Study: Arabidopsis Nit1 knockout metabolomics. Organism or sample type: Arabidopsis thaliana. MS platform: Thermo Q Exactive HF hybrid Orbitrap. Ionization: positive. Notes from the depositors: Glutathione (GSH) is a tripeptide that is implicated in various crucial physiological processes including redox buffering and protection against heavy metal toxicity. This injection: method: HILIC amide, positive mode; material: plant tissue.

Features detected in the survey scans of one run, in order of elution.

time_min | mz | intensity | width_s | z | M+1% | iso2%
8.29 | 157.0974 | 9.6e6 | 3 | 1 | 8 | -
8.29 | 115.0868 | 7.0e6 | 2 | 1 | 3 | -
8.29 | 158.0814 | 5.0e6 | 4 | 1 | 11 | -
8.29 | 77.0428 | 4.4e6 | 3 | - | - | -
8.29 | 164.0920 | 2.5e6 | 4 | - | - | -
8.29 | 414.1248 | 1.8e6 | 3 | 1 | 11 | -
8.30 | 312.1307 | 6.2e6 | 2 | 1 | 12 | -
8.30 | 152.0569 | 4.6e6 | 4 | - | - | -
8.30 | 356.1194 | 2.3e6 | 3 | - | - | -
8.30 | 398.1299 | 2.0e6 | 4 | - | - | -
8.30 | 85.0285 | 1.8e6 | 1 | - | - | -
8.30 | 176.1051 | 1.4e6 | 3 | - | - | -
8.30 | 156.0769 | 1.3e6 | 5 | - | - | -
8.30 | 90.0551 | 1.1e7 | 5 | - | - | -
8.30 | 251.1065 | 3.6e6 | 3 | - | - | -
8.30 | 233.1211 | 2.9e6 | 6 | 2 | 29 | -
8.30 | 143.0817 | 1.5e6 | 3 | - | - | -
8.31 | 176.0920 | 5.6e6 | 3 | 1 | 8 | -
8.31 | 222.0798 | 2.0e6 | 5 | - | - | -
8.31 | 381.0799 | 8.6e6 | 7 | 1 | 18 | 8
8.31 | 254.1139 | 6.2e6 | 3 | 1 | 11 | -
8.31 | 361.0706 | 4.1e6 | 2 | 1 | 13 | 31
8.31 | 216.0983 | 1.9e6 | 5 | - | - | -
8.31 | 133.0609 | 1.6e6 | 4 | - | - | -
8.31 | 212.0920 | 1.5e6 | 3 | - | - | -
8.32 | 462.1824 | 7.4e6 | 3 | 1 | 21 | -
8.32 | 259.0817 | 5.0e6 | 4 | 1 | 12 | -
8.32 | 256.1023 | 5.0e6 | 3 | 1 | 11 | -
8.32 | 400.1455 | 4.8e6 | 2 | - | - | -
8.32 | 342.1400 | 4.7e6 | 2 | - | - | -
8.32 | 238.0924 | 3.6e6 | 2 | 1 | 6 | -
8.32 | 432.1718 | 2.1e6 | 3 | 1 | 22 | -
8.32 | 284.0979 | 2.0e6 | 4 | - | - | -
8.32 | 217.0822 | 1.9e6 | 5 | - | - | -
8.32 | 515.2605 | 1.9e6 | 2 | 1 | 27 | -
8.32 | 152.0378 | 1.8e6 | 3 | - | - | -
8.32 | 236.0767 | 1.6e6 | 2 | - | - | -
8.32 | 204.0870 | 1.6e6 | 3 | - | - | -
8.32 | 527.1586 | 1.5e6 | 2 | - | - | -
8.32 | 205.0822 | 1.3e6 | 2 | - | - | -
8.32 | 522.2036 | 1.3e6 | 2 | - | - | -
8.32 | 510.1723 | 1.3e6 | 2 | - | - | -
8.32 | 271.0816 | 1.3e6 | 4 | - | - | -
8.32 | 279.1190 | 1.3e6 | 3 | - | - | -
8.33 | 289.0922 | 9.3e6 | 3 | 1 | 15 | -
8.33 | 198.0975 | 7.3e6 | 5 | 1 | 9 | -
8.33 | 69.0337 | 4.2e6 | 6 | - | - | -
8.33 | 307.1028 | 4.2e6 | 3 | 1 | 10 | -
8.33 | 265.1220 | 3.4e6 | 3 | - | - | -
8.33 | 90.0356 | 3.2e6 | 4 | - | - | -
8.33 | 109.0286 | 2.3e6 | 3 | - | - | -
8.33 | 90.0374 | 2.1e6 | 4 | - | - | -
8.33 | 168.0657 | 1.8e6 | 3 | - | - | -
8.33 | 274.0925 | 1.7e6 | 2 | - | - | -
8.33 | 580.2094 | 1.6e6 | 2 | - | - | -
8.33 | 592.2089 | 1.3e6 | 3 | - | - | -
8.33 | 88.0760 | 5.7e6 | 3 | - | - | -
8.33 | 358.1349 | 3.3e6 | 3 | 1 | 19 | -
8.33 | 99.0442 | 3.1e6 | 6 | - | - | -
8.33 | 534.2037 | 1.6e6 | 3 | - | - | -
8.33 | 115.0391 | 1.4e6 | 3 | - | - | -
8.34 | 300.1290 | 6.3e6 | 3 | 1 | 10 | -
8.34 | 246.1452 | 3.6e6 | 3 | 1 | 11 | -
8.34 | 252.1445 | 2.7e6 | 4 | - | - | -
8.35 | 263.1241 | 6.2e6 | 6 | 1 | 13 | -
8.35 | 340.1244 | 5.2e6 | 5 | 1 | 18 | -
8.35 | 234.0976 | 5.1e6 | 4 | - | - | -
8.35 | 174.0876 | 4.1e6 | 4 | - | - | -
8.35 | 143.1545 | 2.9e6 | 3 | - | - | -
8.35 | 180.0657 | 2.1e6 | 2 | - | - | -
8.36 | 144.0657 | 1.2e7 | 3 | 1 | 6 | -
8.36 | 504.1930 | 6.8e6 | 3 | 1 | 20 | 6
8.36 | 116.0708 | 6.3e6 | 6 | - | - | -
8.36 | 148.0792 | 5.9e6 | 3 | - | - | -
8.36 | 98.0602 | 4.7e6 | 4 | 1 | 5 | -
8.36 | 128.0707 | 3.3e6 | 2 | - | - | -
8.36 | 130.0864 | 2.4e6 | 3 | - | - | -
8.36 | 209.0447 | 2.0e6 | 2 | 1 | 18 | -
8.36 | 487.1562 | 1.7e6 | 3 | 1 | 29 | -
8.36 | 84.0809 | 1.5e6 | 3 | - | - | -
8.36 | 97.0286 | 1.2e7 | 3 | - | - | -
8.36 | 90.0551 | 8.9e6 | 6 | - | - | -
8.38 | 294.1192 | 4.5e6 | 3 | 1 | 10 | -
8.38 | 277.1034 | 3.2e6 | 4 | - | - | -
8.38 | 550.1995 | 2.3e6 | 2 | 1 | 20 | -
8.38 | 354.0791 | 2.1e6 | 2 | - | - | -
8.38 | 230.1138 | 1.8e6 | 5 | - | - | -
8.38 | 279.1013 | 1.5e6 | 2 | - | - | -
8.38 | 518.1908 | 1.3e6 | 1 | - | - | -
8.38 | 195.0688 | 1.2e7 | 3 | 1 | 8 | 4
8.38 | 408.1143 | 7.3e6 | 2 | 1 | 16 | -
8.38 | 275.1354 | 5.6e6 | 3 | 1 | 14 | -
8.38 | 429.0434 | 2.3e6 | 2 | 1 | 15 | -
8.38 | 231.1818 | 2.2e6 | 3 | - | - | -
8.38 | 357.1221 | 2.2e6 | 2 | - | - | -
8.38 | 178.1077 | 1.5e6 | 4 | - | - | -
8.38 | 379.1039 | 1.4e6 | 2 | - | - | -
8.39 | 100.0758 | 6.8e6 | 19 | 1 | 6 | -
8.39 | 117.0548 | 3.2e6 | 3 | - | - | -
8.39 | 64.0309 | 2.7e6 | 3 | - | - | -
